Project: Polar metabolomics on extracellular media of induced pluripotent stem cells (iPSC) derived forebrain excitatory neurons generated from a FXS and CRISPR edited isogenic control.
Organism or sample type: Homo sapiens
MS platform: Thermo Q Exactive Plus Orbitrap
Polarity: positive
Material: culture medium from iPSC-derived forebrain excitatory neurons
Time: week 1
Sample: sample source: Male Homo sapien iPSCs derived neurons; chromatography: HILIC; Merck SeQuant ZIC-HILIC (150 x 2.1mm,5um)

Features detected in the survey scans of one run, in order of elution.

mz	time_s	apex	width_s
377.162	757	5.2e4	22
393.139	757	5.1e4	16
284.077	757	4.3e4	30
105.070	757	3.3e4	103
280.162	757	3.2e4	62
159.100	757	2.7e4	68
250.051	759	3.9e5	25
153.133	759	2.7e5	12
112.076	759	1.2e5	20
89.098	759	1.1e5	17
582.273	759	7.8e4	25
82.066	759	6.3e4	39
140.068	759	6.2e4	113
266.079	759	5.4e4	32
477.271	759	4.9e4	13
505.257	759	4.5e4	14
340.190	759	4.1e4	7
499.253	759	4.1e4	12
521.235	759	3.9e4	12
134.081	759	3.5e4	29
527.252	759	3.4e4	7
136.106	760	1.7e5	19
337.169	760	1.5e5	19
331.165	760	1.3e5	17
225.052	760	1.1e5	36
118.082	760	8.5e4	22
130.091	760	6.9e4	9
215.094	760	5.9e4	35
211.072	760	3.7e4	33
137.107	760	3.4e4	32
402.164	760	3.4e4	19
149.071	760	3.1e4	106
139.126	760	3.0e4	20
104.071	762	3.8e5	91
137.071	762	1.6e5	26
203.223	762	1.3e5	165
212.106	762	1.0e5	33
118.091	762	1.0e5	182
213.094	762	7.4e4	29
360.196	762	5.6e4	17
84.084	762	4.5e4	9
244.097	762	4.3e4	29
132.091	762	4.3e4	17
435.146	762	4.0e4	17
160.116	762	2.3e4	22
70.066	763	2.5e5	20
359.204	763	1.8e5	19
423.183	763	8.6e4	17
173.129	763	3.8e4	45
157.074	763	3.4e4	32
211.200	763	3.3e4	248
168.102	763	3.0e4	16
103.131	763	2.7e4	9
146.137	763	2.3e4	14
100.112	765	4.3e5	32
83.061	765	3.0e5	94
263.146	765	1.7e5	38
233.915	765	7.4e4	35
103.956	765	7.4e4	96
236.073	765	4.8e4	26
311.035	765	4.1e4	29
194.137	765	4.0e4	70
149.014	765	3.9e4	45
236.164	765	3.9e4	126
77.071	765	3.0e4	33
186.149	765	2.2e4	20
231.069	766	9.8e4	33
600.283	766	7.5e4	27
283.043	766	3.6e4	17
289.041	766	3.2e4	35
311.269	766	2.4e4	17
249.067	767	1.1e5	35
235.913	767	5.8e4	77
291.024	767	3.3e4	16
429.279	767	3.2e4	13
265.045	767	2.9e4	16
105.954	767	2.9e4	55
165.071	767	2.3e4	17
331.016	769	3.9e4	20
315.039	769	2.9e4	12
179.118	769	2.7e4	13
81.070	769	2.3e4	19
108.081	770	2.9e4	20
267.065	770	2.5e4	16
135.077	772	3.7e4	134
340.267	772	2.8e4	35
97.085	772	2.4e4	10
297.041	772	2.1e4	10
128.071	773	3.8e5	35
188.130	773	3.0e4	25
127.050	775	3.9e4	25
209.129	775	3.4e4	232
203.956	775	2.4e4	14
75.103	775	2.2e4	12
124.041	776	1.5e5	19
121.076	776	3.0e4	13
174.113	776	2.1e4	14
175.111	778	1.7e5	9
160.097	778	3.6e4	55
129.074	778	3.0e4	101
74.077	778	2.3e4	16
201.973	779	3.8e4	19
142.052	779	3.7e4	32
201.160	779	3.0e4	29
192.102	779	2.5e4	22
213.123	779	1.9e4	13
118.082	781	7.2e4	14
166.097	781	3.5e4	16
70.066	782	2.9e5	23
300.645	782	6.8e4	19
275.091	782	3.3e4	16
241.180	782	2.8e4	19
388.202	783	7.3e4	19
120.091	783	3.8e4	14
133.097	783	3.4e4	40
275.040	783	3.3e4	22
159.100	783	3.0e4	26
277.073	785	5.5e4	26
106.053	785	3.1e4	13
156.080	785	2.9e4	20
170.081	785	2.8e4	75
155.107	785	2.4e4	13
388.213	786	3.4e4	6
252.144	786	3.2e4	161
173.165	786	2.9e4	19
219.083	788	3.8e5	25
175.125	788	2.9e5	23
175.098	788	1.2e5	12
292.198	788	1.0e5	26
180.136	788	8.1e4	20
114.103	788	7.5e4	22
175.104	788	6.2e4	13
175.136	788	5.7e4	23
371.200	788	5.3e4	19
147.984	788	5.2e4	51
392.227	788	5.0e4	20
213.075	788	3.9e4	22
203.121	788	3.2e4	27
83.050	788	2.6e4	23
175.111	789	3.5e5	23
238.115	789	2.1e5	26
349.230	789	1.5e5	14
237.081	789	1.4e5	27
393.194	789	7.3e4	13
175.134	789	5.3e4	23
239.078	789	2.7e4	20
149.082	789	2.3e4	19
175.113	791	2.4e5	25
177.123	791	1.9e5	27
371.212	791	1.5e5	14
175.192	791	6.1e4	22
409.159	791	4.6e4	13
415.177	791	4.5e4	6
156.150	791	2.8e4	32
283.165	791	2.7e4	19
120.081	792	2.6e5	162
387.210	792	2.2e5	23
175.109	792	1.5e5	17
175.139	792	8.6e4	20
175.195	792	5.2e4	26
235.048	792	3.8e4	22
317.047	792	3.7e4	17
175.127	794	3.2e5	27
254.092	794	1.7e5	25
157.108	794	1.1e5	26
175.131	794	8.1e4	23
393.182	794	4.1e4	16
253.058	794	3.9e4	20
107.061	794	3.5e4	81
111.044	794	3.4e4	52
165.071	794	3.3e4	17
171.153	794	3.2e4	20
184.133	794	3.0e4	62
232.169	794	2.8e4	39
188.107	794	2.1e4	6
179.090	795	1.3e5	25
259.075	795	6.1e4	29
276.074	795	6.1e4	23
175.044	795	5.6e4	26
180.074	795	4.3e4	17
241.065	795	4.3e4	20
240.113	795	2.8e4	14
134.081	795	2.7e4	48
372.216	795	2.7e4	7
311.049	795	2.5e4	17
118.082	796	8.2e4	27
198.104	796	7.3e4	22
368.196	796	5.7e4	27
317.060	796	4.5e4	22
236.164	796	3.0e4	13
239.116	796	2.9e4	13
81.070	796	2.9e4	84
220.170	796	2.4e4	35
164.120	796	2.3e4	14
117.960	796	2.2e4	20
237.196	798	3.4e4	23
140.070	798	2.4e4	10
131.101	799	4.2e4	19
175.102	799	3.5e4	26
189.123	799	3.0e4	20
